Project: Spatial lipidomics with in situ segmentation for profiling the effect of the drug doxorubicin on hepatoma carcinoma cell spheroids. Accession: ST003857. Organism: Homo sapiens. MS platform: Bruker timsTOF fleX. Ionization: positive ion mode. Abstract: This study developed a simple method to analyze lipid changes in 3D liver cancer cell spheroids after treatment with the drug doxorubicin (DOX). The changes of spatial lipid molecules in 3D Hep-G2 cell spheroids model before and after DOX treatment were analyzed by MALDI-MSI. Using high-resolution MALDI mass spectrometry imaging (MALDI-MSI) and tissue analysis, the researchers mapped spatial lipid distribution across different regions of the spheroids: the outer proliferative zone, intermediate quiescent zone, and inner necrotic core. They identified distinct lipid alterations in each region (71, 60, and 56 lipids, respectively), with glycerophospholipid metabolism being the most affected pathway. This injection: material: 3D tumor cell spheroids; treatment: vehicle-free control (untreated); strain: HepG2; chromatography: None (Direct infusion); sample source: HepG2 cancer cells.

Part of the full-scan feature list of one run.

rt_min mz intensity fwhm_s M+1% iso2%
4.82 495.708 1.0e4 0 - -
4.82 457.014 4.3e3 0 - -
4.83 760.576 1.5e4 1 49 13
4.83 732.545 1.4e4 1 42 -
4.83 758.561 7.9e3 1 49 -
4.83 786.591 7.6e3 1 53 -
4.83 706.530 7.1e3 1 39 9
4.83 782.558 4.8e3 1 50 -
4.84 273.036 1.7e4 1 15 3
4.84 375.983 3.8e3 1 34 9
4.84 247.085 3.6e3 1 16 -
4.84 261.085 3.7e3 1 - -
4.84 361.968 1.9e4 0 36 7
4.84 357.973 7.0e3 0 24 19
4.84 344.965 6.5e3 0 22 -
4.84 283.057 1.0e4 0 - -
4.84 301.067 5.7e3 0 22 -
4.86 425.122 5.1e3 1 16 -
4.87 361.968 4.8e3 1 38 -
4.87 433.234 4.1e3 1 35 -
4.87 273.036 1.7e4 1 17 3
4.88 283.065 5.1e3 0 - -
4.88 261.085 4.6e3 2 11 7
4.88 457.014 3.8e3 0 - -
4.88 273.036 1.4e4 1 16 -
4.90 273.036 1.3e4 0 17 4
4.90 457.014 8.9e3 0 - -
4.92 382.821 1.2e4 1 - -
4.92 273.036 1.5e4 1 17 -
4.92 395.111 7.3e3 1 16 -
4.92 361.968 4.8e3 1 37 8
4.92 283.066 3.8e3 0 11 -
4.93 783.561 3.7e3 2 - -
4.93 808.573 4.1e3 2 50 -
4.94 782.558 8.1e3 3 - -
4.94 496.716 1.7e4 0 - -
4.94 381.813 7.6e3 0 - -
4.94 395.111 7.4e3 1 - -
4.94 273.036 1.6e4 0 18 4
4.94 361.968 6.1e3 0 36 -
4.94 754.527 5.3e3 2 - -
4.94 760.576 1.6e4 2 45 13
4.94 732.545 1.2e4 1 43 -
4.94 706.529 5.6e3 1 39 10
4.94 758.560 5.6e3 1 43 -
4.94 788.605 3.5e3 2 43 -
4.95 273.036 1.5e4 0 15 -
4.95 283.058 4.7e3 0 - -
4.95 361.968 4.7e3 0 - -
4.96 273.036 2.0e4 1 16 3
4.97 786.591 7.2e3 1 54 -
4.97 706.530 6.4e3 1 37 11
4.97 758.560 5.9e3 1 - -
4.97 733.549 5.4e3 1 61 22
4.97 732.545 1.1e4 1 - -
4.97 361.968 1.0e4 0 - -
4.97 357.973 4.5e3 0 27 24
4.97 362.973 4.2e3 0 14 -
4.97 247.085 3.6e3 0 17 -
4.99 425.122 3.7e3 1 18 -
5.00 273.036 1.6e4 2 16 -
5.00 361.968 4.1e3 1 40 8
5.01 184.070 1.5e4 1 7 -
5.01 261.085 4.7e3 1 13 -
5.01 283.065 4.2e3 1 - -
5.02 283.058 4.9e3 1 - -
5.02 457.014 6.6e3 0 - -
5.02 357.974 3.5e3 0 27 12
5.02 496.716 1.4e4 1 - -
5.02 382.821 1.2e4 1 - -
5.02 381.813 7.0e3 1 - -
5.02 495.709 5.2e3 1 - -
5.04 273.036 1.4e4 2 - -
5.05 706.530 6.2e3 1 36 -
5.05 361.968 5.6e3 1 - -
5.05 758.560 4.7e3 1 - -
5.05 433.234 4.6e3 0 38 7
5.05 247.085 3.7e3 0 11 -
5.05 734.559 3.5e3 1 44 11
5.06 457.014 9.4e3 0 - -
5.07 457.014 4.3e3 1 - -
5.08 361.968 4.4e3 0 - -
5.08 782.558 8.8e3 2 42 -
5.08 754.527 5.4e3 2 46 -
5.09 761.579 6.7e3 2 - -
5.09 808.573 4.2e3 2 - -
5.09 273.036 1.5e4 0 15 -
5.09 786.591 6.6e3 1 46 -
5.10 760.576 1.3e4 2 - -
5.10 732.545 9.7e3 2 44 -
5.12 760.575 5.3e3 0 47 16
5.12 732.545 4.3e3 1 49 -
5.12 283.057 7.7e3 2 - -
5.13 425.122 3.7e3 1 19 -
5.14 273.036 1.2e4 1 16 -
5.14 361.968 3.8e3 1 - -
5.15 261.084 4.1e3 2 13 -
5.16 457.014 4.1e3 0 - -
5.17 273.036 1.3e4 0 16 -
5.17 786.591 9.0e3 1 48 -
5.17 758.561 5.8e3 2 - -
5.18 273.036 1.6e4 0 16 -
5.18 361.968 5.3e3 0 - -
5.18 788.605 4.5e3 1 43 -
5.21 706.530 6.0e3 1 44 -
5.21 754.527 5.5e3 2 - -
5.21 734.559 4.1e3 1 33 9
5.21 361.968 3.9e3 0 38 -
5.21 783.561 3.8e3 2 58 -
5.21 382.821 1.5e4 0 - -
5.21 782.558 8.7e3 1 - -
5.21 808.573 4.2e3 1 - -
5.22 395.111 6.6e3 1 - -
5.22 283.066 4.6e3 0 10 -
5.22 273.036 1.7e4 1 15 -
5.22 361.968 4.6e3 1 36 -
5.22 760.576 1.7e4 1 45 14
5.22 732.545 1.2e4 1 44 -
5.22 786.592 8.1e3 1 46 -
5.22 758.560 5.9e3 1 43 -
5.22 788.605 3.9e3 1 45 -
5.23 361.968 4.0e3 0 34 -
5.24 361.968 4.2e3 1 - -
5.25 273.036 1.6e4 0 15 -
5.25 786.592 7.5e3 0 46 -
5.25 758.561 5.2e3 0 40 -
5.25 706.530 4.6e3 0 47 -
5.25 760.576 1.5e4 0 44 16
5.25 732.546 1.0e4 0 44 -
5.26 283.057 8.1e3 1 - -
5.27 425.122 3.6e3 1 - -
5.28 239.103 3.5e3 2 - -
5.29 261.084 4.5e3 2 - -
5.29 457.014 1.1e4 0 - -
5.30 457.014 8.3e3 0 - -
5.30 283.058 3.6e3 1 - -
5.31 381.813 1.3e4 0 - -
5.31 457.014 1.3e4 0 - -
5.31 495.708 8.4e3 0 - -
5.31 364.811 6.1e3 0 - -
5.31 294.963 3.7e3 0 - -
5.31 273.036 1.4e4 1 - -
5.31 395.111 7.1e3 1 16 -
5.33 273.036 1.1e4 0 - -
5.34 706.529 7.3e3 1 43 -
5.34 734.558 4.7e3 1 47 8
5.34 783.561 4.1e3 2 - -
5.35 283.066 3.7e3 1 13 -
5.35 496.716 1.4e4 1 - -
5.35 382.821 1.3e4 1 - -
5.36 760.576 1.4e4 1 44 15
5.36 732.545 1.1e4 1 47 -
5.36 782.558 7.9e3 2 - -
5.36 786.591 6.7e3 1 47 -
5.36 754.527 5.6e3 2 - -
5.36 758.560 5.0e3 1 47 -
5.36 808.573 3.5e3 2 - -
5.36 361.968 5.3e3 0 38 5
5.36 311.240 4.6e3 0 14 -
5.36 357.973 4.1e3 0 - -
5.36 247.085 3.9e3 0 16 -
5.38 361.968 3.9e3 1 38 7
5.39 273.036 1.5e4 1 - -
5.40 457.014 6.5e3 0 - -
5.40 283.057 1.8e4 0 28 -
5.40 273.036 1.5e4 1 14 -
5.40 301.067 5.5e3 0 18 -
5.40 357.973 4.8e3 0 24 -
5.41 425.122 3.7e3 1 18 -
5.42 361.968 4.0e3 1 37 8
5.42 184.070 1.5e4 1 7 -
5.42 239.103 3.7e3 2 9 -
5.44 261.085 5.9e3 1 - -
5.44 367.106 4.9e3 2 13 -
5.44 283.057 7.0e3 0 - -
5.44 301.067 3.6e3 0 16 -
5.45 808.573 3.8e3 1 47 -
5.45 786.591 7.5e3 1 48 -
5.45 457.014 4.7e3 0 - -
5.45 273.036 1.7e4 1 16 -
5.45 760.576 1.4e4 1 44 -
5.45 732.545 1.1e4 1 43 -
5.45 758.560 6.0e3 1 - -
5.45 395.111 8.9e3 1 15 -
5.47 457.015 6.2e3 0 - -
5.47 273.036 1.2e4 0 18 -
5.47 782.558 7.9e3 0 - -
5.47 706.529 5.8e3 0 41 11
5.47 754.526 4.9e3 0 - -
5.47 728.512 4.3e3 0 43 -
5.47 734.558 3.9e3 0 - -
5.47 457.014 4.7e3 0 - -
5.47 273.036 1.0e4 0 14 -
5.51 754.527 4.9e3 3 47 -
5.51 361.968 3.7e3 0 - -
5.51 732.545 1.1e4 2 - -
5.51 783.561 3.7e3 3 - -
5.51 760.576 1.4e4 2 - -
5.51 782.558 8.6e3 3 - -
5.51 808.573 3.6e3 2 47 -
5.52 273.036 1.7e4 0 16 -
5.52 706.530 5.7e3 2 - -
5.52 734.559 3.5e3 2 - -
5.52 758.561 5.0e3 2 46 -
5.52 733.549 4.5e3 2 - -
5.52 786.591 7.3e3 1 47 -
5.52 761.580 6.6e3 2 32 -
5.52 361.968 4.6e3 1 - -
5.52 788.605 3.5e3 2 45 -
5.54 273.036 9.2e3 1 19 -
5.54 706.530 4.1e3 1 39 -
5.55 283.057 4.6e3 1 28 -
5.56 273.036 2.0e4 1 16 -
5.56 184.070 1.8e4 1 6 -
5.56 361.967 4.4e3 1 38 10
5.57 760.576 5.1e3 1 44 -
5.58 395.111 1.5e4 1 16 -
5.58 261.085 4.1e3 1 14 -
5.58 301.067 3.7e3 0 23 -
5.59 247.085 5.2e3 0 16 -
5.59 433.233 4.6e3 1 43 -
5.59 357.973 4.1e3 0 23 16
5.59 760.576 1.5e4 1 47 -
5.59 732.545 1.1e4 1 44 -
5.59 786.591 7.5e3 1 52 -
5.59 758.560 5.2e3 1 46 -
5.59 788.604 3.7e3 1 - -
5.59 361.967 5.9e3 1 38 9
5.59 706.529 5.0e3 1 - -
5.61 457.014 3.8e3 0 - -
5.62 366.104 1.0e4 1 - -
5.62 381.813 1.4e4 0 - -
5.62 495.708 9.0e3 0 - -
5.62 364.811 4.6e3 0 - -
5.62 246.806 3.6e3 1 - -
5.62 782.558 7.7e3 4 48 -
5.62 754.527 5.0e3 3 - -
5.63 273.036 1.8e4 0 18 -
5.66 808.573 3.6e3 4 46 -
5.66 760.576 1.6e4 1 46 16
5.66 732.545 1.1e4 2 42 -
5.66 786.592 7.4e3 1 47 -
5.66 734.559 4.0e3 3 - -
5.66 788.605 3.8e3 1 40 13
5.68 273.036 9.7e3 1 - -
5.68 283.065 4.8e3 0 - -
5.68 706.529 4.6e3 0 - -
5.68 758.560 4.5e3 0 - -
5.68 283.057 6.1e3 0 25 -
5.68 333.014 3.5e3 0 - -
5.70 247.085 3.7e3 1 - -
5.70 433.234 3.6e3 1 42 14
5.70 357.973 3.5e3 1 30 -
5.70 361.967 5.8e3 1 38 9
5.71 760.576 5.8e3 1 51 -
5.71 732.545 5.7e3 1 49 -
5.71 283.065 4.0e3 0 - -
5.72 261.084 4.4e3 1 11 -
5.72 283.057 8.0e3 0 30 -
5.72 457.014 7.7e3 0 - -
5.73 361.968 4.9e3 1 36 -
5.74 706.529 7.3e3 1 38 -
5.75 457.014 3.6e3 0 - -
5.75 754.527 5.6e3 4 - -
5.75 496.716 1.5e4 0 - -
5.75 382.821 1.4e4 0 - -
5.75 782.558 8.3e3 4 45 -
5.75 381.813 7.9e3 0 - -
5.75 495.708 6.0e3 1 - -
5.75 360.701 4.2e3 0 - -
5.75 728.511 3.7e3 3 - -
5.76 361.968 4.7e3 1 - -
5.76 283.066 3.5e3 1 - -
5.76 382.821 1.3e4 0 - -
5.76 381.814 6.3e3 0 - -
5.76 788.606 3.6e3 2 40 -
5.78 760.576 1.6e4 1 47 17
5.78 732.545 1.0e4 1 47 -
5.78 758.560 4.9e3 1 - -
5.78 734.559 4.5e3 1 - -
5.79 311.240 3.5e3 0 17 -
5.79 273.036 1.2e4 1 - -
5.79 361.967 4.1e3 0 - -
5.80 808.573 3.5e3 5 55 -
5.80 395.111 7.1e3 1 13 -
5.81 786.592 5.6e3 1 52 -
5.81 706.530 4.3e3 1 - -
5.81 283.065 3.8e3 1 - -
5.82 758.560 4.4e3 1 56 -
5.82 273.036 1.2e4 1 17 -
5.82 457.014 4.8e3 0 - -
5.85 283.057 7.6e3 1 30 -
5.85 361.968 7.6e3 1 - -
5.85 357.974 5.4e3 1 31 15
5.85 247.085 5.4e3 1 16 -
5.85 344.965 3.8e3 1 15 -
5.85 375.983 3.7e3 1 22 -
5.85 203.059 3.5e3 1 14 -
5.85 184.070 1.6e4 1 7 2
5.85 433.234 4.6e3 1 35 -
5.85 273.036 1.5e4 0 17 -
5.85 184.070 1.0e4 0 - -
5.85 301.067 5.0e3 0 17 -
5.85 357.973 4.1e3 1 22 -
5.86 395.111 1.6e4 0 15 4
5.86 283.058 6.6e3 0 31 -
5.86 261.085 4.7e3 0 9 -
5.87 786.591 8.0e3 1 50 -
5.88 273.036 1.8e4 0 16 -
5.88 361.968 4.9e3 0 34 -
5.89 732.545 1.1e4 0 42 -
5.89 706.530 9.2e3 0 48 10
5.89 734.560 6.4e3 0 37 -
5.89 788.606 4.8e3 0 - -
5.89 758.560 4.7e3 0 49 -
5.89 728.511 3.7e3 3 - -
5.90 261.084 4.1e3 1 - -
5.90 758.560 5.6e3 2 - -
5.91 808.573 3.5e3 3 45 -
5.91 754.527 5.1e3 3 - -
5.91 283.066 3.9e3 0 16 -
5.92 273.036 1.6e4 0 - -
5.92 760.576 1.9e4 1 48 15
5.92 732.545 1.2e4 2 49 -
5.92 734.559 6.3e3 1 44 9
5.92 782.558 8.6e3 4 43 -
5.92 706.530 7.8e3 2 - -
5.93 457.014 6.1e3 0 - -
5.94 273.036 1.8e4 0 16 3
5.94 361.968 5.3e3 0 32 6
5.94 433.233 3.7e3 0 35 -
5.95 495.708 3.5e3 1 - -
5.96 273.036 2.0e4 0 15 -
5.96 457.014 3.7e3 0 - -
5.97 457.014 3.6e3 0 - -
5.97 527.152 4.1e3 1 18 -
5.97 203.050 3.8e3 1 - -
5.97 283.066 3.8e3 0 - -
5.97 425.122 3.6e3 1 17 -
5.97 261.084 3.6e3 1 - -
5.99 283.057 8.7e3 1 24 -
5.99 357.973 4.3e3 1 24 18
5.99 184.070 1.7e4 1 8 -
5.99 361.967 7.1e3 1 38 9
5.99 433.234 4.2e3 0 35 -
5.99 760.576 3.9e3 0 44 15
5.99 732.545 3.8e3 1 50 26
6.00 395.111 1.6e4 0 - -
6.00 184.070 1.0e4 0 - -
6.00 261.084 4.6e3 0 - -
6.00 283.057 5.4e3 0 - -
6.00 395.111 1.9e4 0 16 4
6.02 361.968 4.8e3 1 36 6
6.03 706.530 9.2e3 0 43 11
6.03 733.548 5.7e3 0 - -
6.03 810.588 3.6e3 3 - -
6.04 283.066 3.7e3 0 - -
6.05 788.606 5.1e3 1 46 15
6.05 273.036 1.6e4 1 17 2
6.05 283.066 3.9e3 1 12 -
6.05 361.968 4.1e3 1 38 -
6.07 760.576 1.5e4 2 - -
6.07 732.545 1.1e4 2 - -
6.07 782.557 1.0e4 4 42 25
6.07 734.559 5.5e3 2 38 11
6.07 808.573 4.3e3 3 46 -
6.07 728.511 3.8e3 4 - -
6.08 361.968 4.4e3 1 - -
6.08 273.036 1.5e4 1 20 -
6.08 754.527 5.7e3 4 - -
6.08 261.084 3.9e3 1 - -
6.08 761.579 7.5e3 2 - -
6.08 786.591 6.5e3 2 48 -
6.08 758.560 5.3e3 2 - -
6.11 273.036 1.9e4 0 18 -
6.12 457.014 3.6e3 1 - -
6.13 283.057 8.4e3 2 - -
6.13 357.973 5.6e3 1 29 18
6.13 247.085 5.2e3 1 17 -
6.13 333.014 3.7e3 1 16 -
6.13 361.968 8.1e3 0 37 6
6.13 433.233 4.2e3 1 37 11
6.13 732.545 4.8e3 1 39 27
6.13 760.576 4.2e3 1 50 -
6.14 301.067 4.2e3 0 17 -
6.14 395.111 1.8e4 0 16 4
6.14 261.084 4.9e3 1 9 -
6.15 381.813 4.3e3 0 - -
6.16 786.591 7.1e3 2 45 -
6.16 273.036 1.7e4 1 16 3
6.17 754.526 5.2e3 1 39 -
6.17 728.511 4.1e3 1 44 -
6.17 283.066 3.6e3 1 - -
6.18 783.561 3.8e3 2 - -
6.18 361.968 5.0e3 0 36 -
6.18 457.014 4.8e3 0 - -
6.19 788.606 6.8e3 1 47 15
6.19 273.036 1.7e4 1 17 2
6.19 361.968 5.6e3 1 34 10
6.19 357.974 4.6e3 0 24 16
